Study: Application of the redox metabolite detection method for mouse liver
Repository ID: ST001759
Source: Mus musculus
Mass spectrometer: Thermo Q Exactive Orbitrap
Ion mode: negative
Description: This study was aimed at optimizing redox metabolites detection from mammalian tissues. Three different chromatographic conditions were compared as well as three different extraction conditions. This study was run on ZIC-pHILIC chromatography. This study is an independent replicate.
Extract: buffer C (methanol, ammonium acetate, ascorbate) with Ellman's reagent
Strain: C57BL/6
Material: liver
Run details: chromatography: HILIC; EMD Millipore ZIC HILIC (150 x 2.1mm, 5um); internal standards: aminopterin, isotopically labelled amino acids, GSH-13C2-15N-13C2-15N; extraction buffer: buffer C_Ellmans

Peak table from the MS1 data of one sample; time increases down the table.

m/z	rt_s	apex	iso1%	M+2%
373.027	538	1.1e5	-	-
273.000	538	7.6e4	-	-
386.066	538	6.0e4	-	-
254.006	538	5.7e4	-	-
318.096	539	2.1e5	-	-
131.035	541	3.0e5	-	-
375.003	541	2.7e5	-	-
86.001	541	2.2e5	-	-
478.069	541	1.5e5	-	-
125.006	541	1.4e5	-	-
603.083	541	1.4e5	-	-
264.161	541	1.1e5	-	-
323.025	541	9.6e4	-	-
436.024	541	7.6e4	-	-
316.035	541	7.3e4	-	-
693.124	541	6.4e4	-	-
501.216	542	2.5e5	-	-
201.021	542	3.1e5	-	-
161.046	542	3.1e5	-	-
171.006	542	3.0e5	-	-
432.128	542	2.1e5	-	-
321.014	542	1.9e5	-	-
151.040	542	1.5e5	-	-
678.138	542	1.4e5	-	-
309.174	542	8.7e4	-	-
544.069	542	8.7e4	12	-
256.096	542	8.2e4	-	-
419.010	542	7.7e4	-	-
374.054	542	7.2e4	-	-
500.051	542	7.0e4	-	-
381.111	544	3.2e4	-	-
488.204	544	2.7e4	-	-
83.014	544	2.7e5	-	-
95.980	544	2.5e5	-	-
393.013	544	1.8e5	-	-
307.989	544	1.8e5	-	-
80.965	544	1.5e5	-	-
549.059	544	8.9e4	-	-
375.015	544	8.6e4	-	-
469.211	544	8.6e4	-	-
286.977	544	8.3e4	-	-
393.049	545	2.7e5	-	-
73.029	545	2.7e5	-	-
350.050	545	2.4e5	-	-
515.232	545	1.6e5	-	-
493.053	545	1.6e5	-	-
389.014	545	1.5e5	-	-
565.037	545	1.4e5	-	-
72.993	545	1.3e5	-	-
249.150	545	1.1e5	-	-
396.020	545	8.1e4	-	-
499.052	547	2.0e5	-	-
157.014	547	2.0e5	-	-
234.992	547	1.8e5	-	-
501.049	547	7.5e4	-	-
514.018	547	6.5e4	-	-
394.992	548	1.2e5	-	-
572.995	548	7.0e4	27	-
259.977	548	5.9e4	-	-
535.075	548	1.2e5	-	-
224.083	548	1.2e5	-	-
457.090	548	9.6e4	-	-
502.221	548	8.8e4	-	-
566.041	548	8.4e4	-	-
335.017	548	7.2e4	-	-
411.984	548	7.1e4	-	-
302.035	549	2.6e5	-	-
646.050	549	2.5e4	-	-
277.943	550	3.1e5	-	-
79.957	550	2.5e5	-	-
278.998	550	2.2e5	-	-
125.007	550	2.1e5	-	-
624.069	550	9.6e4	-	-
418.001	550	8.6e4	-	-
469.018	550	7.9e4	-	-
362.078	550	7.5e4	-	-
838.140	551	2.4e5	-	-
437.020	551	1.8e5	-	-
521.033	551	1.3e5	-	-
369.057	551	8.0e4	-	-
543.061	551	7.0e4	-	-
263.958	551	6.5e4	-	-
396.006	551	6.3e4	-	-
146.065	553	2.4e5	-	-
787.121	553	1.1e5	-	-
130.023	553	1.0e5	-	-
501.048	553	6.7e4	-	-
458.081	553	5.7e4	-	-
618.071	553	4.9e4	-	-
543.016	553	4.4e4	-	-
261.150	554	1.3e5	-	-
123.902	554	9.9e4	-	-
273.000	554	8.5e4	-	-
335.017	554	7.5e4	-	-
319.048	554	5.2e4	-	-
337.996	554	5.0e4	-	-
284.268	554	4.5e4	-	-
324.018	554	4.0e4	-	-
408.015	554	3.9e4	-	-
573.031	554	3.5e4	-	-
438.022	554	3.3e4	-	-
463.002	554	3.3e4	-	-
276.988	556	2.9e5	-	-
229.987	556	2.4e5	-	-
201.021	556	2.1e5	-	-
519.979	556	2.0e5	-	-
379.069	556	1.9e5	-	-
175.052	556	1.6e5	-	-
110.991	556	1.6e5	-	-
350.976	556	1.6e5	-	-
321.986	556	1.3e5	-	-
362.993	556	1.2e5	-	-
539.024	556	9.6e4	-	-
297.047	556	9.5e4	-	-
391.033	556	9.5e4	-	-
541.022	556	8.6e4	-	-
275.013	556	8.6e4	-	-
378.073	556	6.3e4	-	-
503.055	556	6.1e4	-	-
339.057	556	5.7e4	-	-
348.060	556	5.2e4	-	-
374.053	556	5.1e4	-	-
137.024	556	4.8e4	-	-
389.003	556	4.5e4	-	-
604.085	556	4.3e4	-	-
396.996	556	4.1e4	-	-
533.060	556	3.8e4	-	-
541.960	556	3.6e4	-	-
371.066	556	3.6e4	-	-
182.009	557	2.4e5	-	-
121.041	557	9.2e4	-	-
166.054	557	9.0e4	-	-
343.076	557	7.2e4	-	-
278.002	557	6.7e4	-	-
109.041	557	6.4e4	-	-
125.024	557	4.2e4	-	-
506.040	557	4.0e4	-	-
353.201	557	3.0e4	-	-
273.007	557	2.8e4	-	-
562.037	557	2.7e4	-	-
498.041	557	2.7e4	-	-
667.034	557	2.5e4	-	-
313.061	557	2.5e4	-	-
447.024	557	2.4e4	-	-
520.035	559	1.2e5	-	-
249.150	559	8.1e4	-	-
131.046	559	7.9e4	-	-
267.072	559	5.3e4	-	-
860.121	559	4.1e4	-	-
241.145	559	3.3e4	-	-
466.124	559	2.6e4	-	-
277.145	559	2.5e4	-	-
250.145	560	5.5e4	-	-
591.944	560	4.8e4	-	-
664.109	560	4.4e4	-	-
117.056	560	3.3e4	-	-
116.035	560	3.1e4	-	-
125.036	560	3.1e4	-	-
331.092	560	3.0e4	-	-
392.065	560	2.4e4	-	-
167.044	562	1.2e5	-	-
228.997	562	4.6e4	-	-
112.040	562	3.7e4	-	-
145.123	562	3.6e4	-	-
234.158	562	3.4e4	-	-
292.058	562	2.8e4	-	-
536.030	562	2.7e4	-	-
127.004	563	9.4e4	-	-
297.883	563	7.4e4	-	-
551.068	563	5.8e4	22	-
389.034	563	4.5e4	-	-
228.205	563	4.4e4	-	-
500.050	563	4.0e4	-	-
163.113	563	3.8e4	-	-
107.934	563	3.7e4	-	-
327.034	563	3.3e4	-	-
96.970	563	3.2e4	-	-
141.019	563	3.1e4	-	-
185.118	563	2.7e4	-	-
125.900	563	2.7e4	-	-
517.141	563	2.6e4	-	-
341.109	565	2.5e5	-	-
529.086	565	9.2e4	-	-
684.087	565	2.8e4	-	-
206.989	565	2.7e4	-	-
225.186	565	2.3e4	-	-
535.027	566	7.7e4	-	-
395.021	566	5.8e4	-	-
685.137	566	2.7e4	-	-
96.977	566	9.0e4	-	-
331.000	566	3.8e4	-	-
114.936	566	3.5e4	-	-
123.009	566	3.0e4	-	-
96.985	566	3.0e4	-	-
187.061	566	2.9e4	-	-
137.967	566	2.7e4	-	-
149.061	566	2.4e4	-	-
334.071	566	2.4e4	-	-
426.937	567	2.7e5	-	-
260.993	567	1.7e5	-	-
